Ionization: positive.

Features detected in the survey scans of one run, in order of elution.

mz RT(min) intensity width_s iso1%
340.073 1.46 1.3e2 8 -
917.135 1.46 4.5e1 4 -
1371.137 1.46 4.2e1 6 88
707.048 1.47 9.6e1 6 35
667.099 1.48 1.1e2 6 -
290.080 1.48 3.9e1 5 -
1080.032 1.49 9.4e1 7 72
1023.094 1.50 1.3e2 7 50
810.925 1.54 5.4e1 12 41
435.944 1.54 5.1e1 9 -
692.006 1.56 8.2e1 5 -
1102.027 1.56 6.4e1 7 -
926.932 1.56 4.2e1 11 -
575.994 1.57 1.1e2 8 -
661.073 1.57 7.3e1 11 -
1102.012 1.59 7.2e1 12 -
888.978 1.59 4.5e1 7 -
1051.019 1.59 4.1e1 9 -
756.999 1.60 1.2e2 8 29
1078.062 1.60 5.2e1 7 61
1116.009 1.60 5.1e1 6 70
1103.032 1.60 4.2e1 6 -
663.051 1.61 1.1e2 13 -
918.158 1.61 8.3e1 6 -
1022.068 1.61 6.7e1 8 -
1116.032 1.61 4.8e1 5 -
262.068 1.61 4.5e1 9 -
1357.114 1.61 4.1e1 5 55
119.034 1.62 1.5e2 8 -
998.104 1.62 1.3e2 6 38
120.028 1.62 1.3e2 8 -
319.037 1.62 8.2e1 14 -
918.145 1.62 6.5e1 6 -
888.967 1.62 4.9e1 8 50
567.026 1.62 4.7e1 8 -
320.031 1.62 9.9e1 13 -
145.049 1.62 5.5e1 9 -
1036.051 1.62 4.6e1 6 -
1056.026 1.63 5.4e1 6 -
736.069 1.63 4.1e1 7 -
287.964 1.64 1.4e2 12 -
302.058 1.66 4.7e1 7 -
413.948 1.67 8.2e1 16 -
415.945 1.67 4.0e1 6 -
304.036 1.69 8.4e1 23 17
542.985 1.70 5.4e1 5 -
211.963 1.72 5.2e1 6 -
228.962 1.72 4.7e1 5 -
256.120 1.74 6.0e1 3 -
502.096 1.75 6.8e1 3 -
121.038 1.76 8.9e1 4 -
139.047 1.76 6.4e1 3 -
308.082 1.78 8.5e1 12 -
233.109 1.78 4.3e1 3 -
270.090 1.80 9.0e1 4 -
124.036 1.81 5.5e1 3 -
173.138 1.83 6.8e1 3 -
482.092 1.86 9.0e1 4 -
322.096 1.86 6.8e1 5 -
972.148 1.87 6.7e1 3 44
147.044 1.87 6.6e1 5 -
349.077 1.87 4.4e1 4 -
312.124 1.88 1.3e2 2 -
355.063 1.88 1.1e2 3 -
538.104 1.88 8.5e1 4 -
667.051 1.88 7.1e1 3 -
298.560 1.88 6.6e1 4 -
275.558 1.88 5.5e1 4 -
319.059 1.88 4.5e1 5 -
147.042 1.89 9.0e1 3 -
123.042 1.89 7.4e1 6 -
298.555 1.89 5.5e1 5 -
119.049 1.89 4.7e1 6 -
485.096 1.89 4.4e1 5 -
241.149 1.89 9.5e1 12 -
113.022 1.90 4.2e1 3 -
328.121 1.91 5.0e1 4 -
141.958 1.92 1.2e2 48 -
332.127 1.92 9.3e1 5 -
158.960 1.92 9.0e1 19 -
170.043 1.92 5.6e1 5 -
247.127 1.92 4.1e1 4 -
241.152 1.93 8.1e1 6 -
265.081 1.96 6.5e1 5 -
896.286 1.96 4.9e1 2 -
648.235 1.96 3.9e1 3 -
133.105 1.97 8.2e1 4 11
176.038 1.99 4.9e1 4 -
138.090 2.00 1.2e2 6 14
412.146 2.00 9.0e1 3 -
473.192 2.00 4.1e1 2 -
164.071 2.01 8.7e1 4 -
305.079 2.02 5.1e1 4 -
116.069 2.03 7.1e1 4 -
148.051 2.03 6.0e1 4 -
152.056 2.03 5.9e1 2 -
180.068 2.03 4.3e1 4 -
406.158 2.04 6.6e1 2 -
299.110 2.04 4.4e1 4 -
133.105 2.05 9.6e1 4 -
392.100 2.07 6.1e1 3 -
102.125 2.09 4.6e1 4 -
307.075 2.14 4.3e1 6 -
210.074 2.16 4.3e1 4 -
229.151 2.17 4.8e1 7 -
124.038 2.18 6.4e1 3 -
203.077 2.20 4.4e1 2 -
303.076 2.23 1.1e2 4 -
306.093 2.23 8.3e1 2 -
287.106 2.23 6.2e1 2 -
319.042 2.24 1.2e2 4 -
229.100 2.24 7.3e1 3 -
145.049 2.24 5.2e1 6 -
427.968 2.24 3.9e1 3 -
282.148 2.25 1.2e2 5 -
582.137 2.25 7.1e1 4 -
692.072 2.25 7.0e1 4 -
347.005 2.25 4.7e1 9 -
132.047 2.26 1.2e2 4 -
127.037 2.26 4.3e1 3 -
233.979 2.27 5.7e1 4 -
323.058 2.27 5.5e1 5 32
254.155 2.27 4.4e1 4 -
186.953 2.28 4.0e1 6 -
534.121 2.30 6.8e1 6 -
130.966 2.30 6.7e1 18 -
286.136 2.31 6.5e1 8 -
308.085 2.32 4.2e1 13 -
178.124 2.33 4.5e1 3 -
158.001 2.33 9.0e1 42 -
130.007 2.33 4.8e1 22 -
146.059 2.35 1.1e2 4 -
435.173 2.35 4.3e1 3 -
208.057 2.38 5.2e1 3 -
191.031 2.38 7.7e1 4 -
163.039 2.38 5.1e1 5 -
223.048 2.38 4.2e1 3 -
568.148 2.39 1.1e2 2 -
552.152 2.40 1.1e2 3 -
508.128 2.40 9.0e1 4 -
530.132 2.41 1.1e2 3 -
509.142 2.41 4.7e1 3 -
165.075 2.42 5.6e1 4 -
343.035 2.43 6.9e1 4 -
322.102 2.43 5.6e1 3 -
500.159 2.43 4.3e1 2 -
125.023 2.44 7.8e1 3 -
357.991 2.44 7.7e1 4 -
143.037 2.44 4.7e1 6 -
138.054 2.44 7.3e1 5 -
143.034 2.44 5.4e1 5 -
223.056 2.44 4.8e1 4 -
223.051 2.45 4.2e1 6 -
391.074 2.45 3.9e1 5 38
385.094 2.46 5.3e1 8 19
128.950 2.47 5.1e1 31 -
460.939 2.49 9.6e1 3 -
327.042 2.49 7.0e1 5 -
341.990 2.50 5.7e1 4 -
750.019 2.51 1.4e2 4 -
127.037 2.51 1.3e2 4 -
460.946 2.51 7.4e1 3 -
752.016 2.51 6.0e1 4 -
109.027 2.51 5.4e1 4 -
431.989 2.52 1.5e2 5 -
522.097 2.52 6.1e1 2 -
735.092 2.52 4.2e1 4 -
148.023 2.53 1.4e2 5 -
330.076 2.53 4.2e1 5 -
166.399 2.55 1.2e2 2 -
131.049 2.55 1.2e2 2 -
149.058 2.55 1.0e2 3 -
120.349 2.55 9.4e1 2 -
166.457 2.55 9.1e1 2 -
120.397 2.55 5.1e1 2 -
236.125 2.56 8.8e1 3 -
103.053 2.56 6.3e1 4 -
456.171 2.57 6.6e1 3 -
394.189 2.58 1.0e2 4 -
102.012 2.58 3.9e1 37 -
358.079 2.59 1.5e2 7 -
158.003 2.59 8.1e1 9 -
344.073 2.59 5.4e1 8 -
342.107 2.60 7.6e1 6 -
365.182 2.61 6.9e1 4 -
412.018 2.61 6.0e1 5 -
112.073 2.61 4.1e1 8 -
137.022 2.62 1.2e2 3 6
686.051 2.62 1.0e2 3 -
1002.107 2.62 9.4e1 3 99
341.036 2.62 8.2e1 4 -
657.098 2.62 7.8e1 2 32
412.026 2.62 5.4e1 3 -
687.055 2.63 1.1e2 3 -
252.070 2.63 8.4e1 3 -
373.012 2.63 5.9e1 4 -
359.090 2.63 4.2e1 3 -
400.072 2.63 3.9e1 3 -
195.120 2.64 8.1e1 4 -
561.079 2.64 7.8e1 2 -
227.099 2.65 6.4e1 4 -
429.118 2.66 6.5e1 2 -
344.090 2.66 5.1e1 3 -
162.055 2.66 4.9e1 3 -
186.954 2.67 4.9e1 9 -
128.951 2.68 4.9e1 12 -
186.958 2.70 4.4e1 12 -
282.972 2.71 1.1e2 4 -
479.030 2.72 7.9e1 4 -
210.034 2.72 5.6e1 3 -
464.000 2.72 5.0e1 4 -
298.009 2.72 5.0e1 4 -
225.072 2.72 4.6e1 3 -
206.042 2.73 7.0e1 3 19
182.044 2.73 6.7e1 4 -
253.059 2.74 4.2e1 4 -
279.126 2.76 5.4e1 3 -
534.008 2.81 1.1e2 3 -
574.074 2.81 9.7e1 3 -
278.117 2.81 6.7e1 3 -
793.070 2.81 6.1e1 2 -
174.968 2.81 6.1e1 4 -
545.124 2.81 6.0e1 2 -
374.022 2.81 4.9e1 3 -
315.011 2.81 4.2e1 3 -
283.072 2.82 7.5e1 5 -
314.001 2.82 5.9e1 3 -
161.058 2.82 4.3e1 2 -
319.123 2.87 1.0e2 3 -
158.001 2.87 9.7e1 29 -
130.966 2.93 8.7e1 48 -
746.191 2.93 5.5e1 3 -
284.987 2.96 9.9e1 3 -
405.047 2.97 1.3e2 2 -
435.006 2.97 1.2e2 3 -
233.019 2.97 4.3e1 5 -
239.144 3.02 1.3e2 3 -
186.954 3.04 5.9e1 19 -
113.963 3.04 1.3e2 93 -
158.001 3.04 9.8e1 24 -
128.954 3.04 6.0e1 9 -
471.178 3.05 4.4e1 4 -
102.015 3.07 4.7e1 19 -
191.108 3.09 7.3e1 6 -
186.955 3.09 6.3e1 15 -
130.007 3.09 5.4e1 38 -
564.008 3.09 4.3e1 3 -
111.018 3.11 4.1e1 34 -
334.027 3.14 1.2e2 3 -
117.089 3.14 6.1e1 2 -
349.094 3.15 4.2e1 5 -
318.147 3.16 4.3e1 2 -
607.145 3.19 7.3e1 4 -
261.139 3.20 7.9e1 3 -
797.273 3.21 5.1e1 3 -
206.099 3.22 1.3e2 2 -
146.059 3.22 6.7e1 3 -
159.090 3.22 4.1e1 4 -
177.053 3.25 6.9e1 3 -
269.096 3.26 1.5e2 2 -
195.060 3.26 7.9e1 4 -
405.096 3.26 4.5e1 3 -
307.160 3.28 1.2e2 4 16
732.237 3.28 8.8e1 3 -
128.950 3.28 6.4e1 33 -
393.058 3.31 1.1e2 3 -
423.017 3.31 7.3e1 5 -
871.053 3.31 1.3e2 4 -
897.094 3.31 8.3e1 4 73
189.047 3.31 7.1e1 4 -
351.089 3.31 6.9e1 5 -
950.997 3.31 6.7e1 3 51
873.056 3.31 5.5e1 3 -
1319.098 3.31 4.5e1 3 -
739.185 3.31 4.4e1 4 -
283.171 3.32 1.2e2 3 -
1185.223 3.32 1.1e2 3 -
946.172 3.32 8.9e1 2 -
131.068 3.32 8.4e1 5 -
368.093 3.32 8.1e1 4 -
367.084 3.32 7.1e1 6 -
1390.157 3.32 6.9e1 2 -
504.968 3.32 6.2e1 5 -
407.053 3.32 5.3e1 6 -
916.100 3.32 5.3e1 3 60
174.036 3.32 4.8e1 2 -
849.133 3.32 3.9e1 3 -
185.119 3.33 1.5e2 3 -
1310.214 3.33 1.4e2 2 -
543.195 3.33 1.4e2 3 -
1312.222 3.33 8.5e1 2 -
239.046 3.33 8.2e1 4 -
1355.279 3.33 7.4e1 3 -
234.096 3.33 5.7e1 3 -
1435.222 3.33 5.7e1 3 -
695.212 3.33 5.5e1 2 -
945.137 3.33 4.9e1 2 -
1041.103 3.34 9.2e1 3 79
138.126 3.34 8.9e1 2 -
753.058 3.34 7.8e1 3 -
179.108 3.34 7.2e1 3 -
1011.139 3.34 6.8e1 3 -
573.138 3.34 5.3e1 3 -
1013.118 3.34 4.9e1 3 -
576.192 3.34 4.4e1 4 -
136.111 3.34 4.2e1 3 -
204.121 3.35 8.7e1 4 -
550.017 3.35 7.6e1 3 -
532.050 3.35 5.3e1 4 -
438.112 3.35 5.2e1 4 -
467.058 3.36 1.2e2 5 25
452.104 3.36 5.4e1 3 -
306.021 3.37 4.3e1 3 -
353.996 3.41 7.6e1 3 -
404.143 3.42 1.2e2 2 -
125.022 3.42 5.6e1 2 -
425.069 3.42 5.4e1 2 -
102.014 3.43 4.0e1 6 -
269.096 3.48 1.4e2 3 -
323.154 3.48 6.5e1 3 -
251.087 3.48 6.4e1 4 -
469.090 3.48 6.0e1 3 -
484.046 3.48 5.5e1 2 -
448.166 3.48 8.3e1 5 -
195.062 3.48 6.6e1 5 -
177.054 3.48 4.2e1 3 -
207.056 3.50 6.1e1 5 -
153.127 3.50 3.9e1 2 -
369.109 3.52 1.0e2 5 -
457.093 3.52 8.0e1 6 -
193.047 3.53 4.6e1 3 -
611.132 3.54 6.8e1 6 -
398.136 3.57 5.2e1 4 -
327.192 3.59 7.8e1 3 -
113.963 3.62 1.3e2 27 -
158.002 3.62 1.0e2 27 -
130.007 3.63 5.1e1 18 -
268.097 3.64 3.9e1 3 -
186.955 3.64 6.5e1 25 -
128.950 3.64 5.7e1 27 -
219.099 3.67 7.4e1 3 -
125.023 3.68 7.9e1 3 -
130.156 3.70 7.7e1 3 -
398.190 3.70 4.6e1 2 -
648.053 3.72 7.7e1 3 -
795.117 3.72 7.0e1 4 -
763.163 3.72 4.2e1 3 41
794.111 3.73 7.3e1 4 -
1137.248 3.73 4.7e1 8 65
835.122 3.73 4.6e1 4 -
400.000 3.74 5.4e1 3 -
385.041 3.75 9.2e1 4 -
130.007 3.75 5.6e1 4 -
130.966 3.77 7.8e1 26 -
521.185 3.78 5.9e1 3 -
423.122 3.80 1.0e2 4 -
859.271 3.80 7.8e1 3 -
355.107 3.80 4.1e1 5 -
487.038 3.81 1.3e2 3 -
236.129 3.81 1.2e2 3 -
378.017 3.81 1.1e2 3 -
174.967 3.81 6.3e1 5 -
611.166 3.81 1.4e2 3 -
418.157 3.81 9.8e1 3 -
1212.223 3.81 9.7e1 3 -
378.010 3.81 9.3e1 4 -
667.095 3.81 9.1e1 4 -
812.189 3.81 8.9e1 3 -
599.132 3.81 8.7e1 3 76
373.109 3.81 8.0e1 3 -
792.682 3.81 6.7e1 2 -
1573.372 3.81 5.9e1 3 -
606.617 3.81 4.9e1 3 -
414.570 3.81 4.9e1 3 -
662.088 3.81 4.2e1 2 -
531.148 3.82 1.3e2 3 -
1187.272 3.82 1.1e2 2 -
602.069 3.82 1.1e2 2 48
145.049 3.82 8.8e1 3 -
1060.204 3.82 8.8e1 2 -
163.059 3.82 8.0e1 3 -
388.244 3.82 7.8e1 3 -
995.215 3.82 5.6e1 3 -
573.118 3.82 5.5e1 3 -
233.082 3.82 5.5e1 3 -
799.173 3.82 5.2e1 3 -
412.077 3.83 3.9e1 4 -
447.112 3.84 4.5e1 4 -
921.081 3.85 1.3e2 3 -
561.156 3.85 8.1e1 3 -
382.090 3.85 7.9e1 4 -
739.172 3.85 7.5e1 3 41
385.102 3.85 7.3e1 4 -
381.100 3.85 5.6e1 4 -
558.173 3.86 1.1e2 2 -
398.101 3.86 9.2e1 3 -
879.156 3.86 7.8e1 2 -
383.109 3.86 6.9e1 4 -
269.054 3.86 5.1e1 3 -
437.065 3.86 4.2e1 4 -
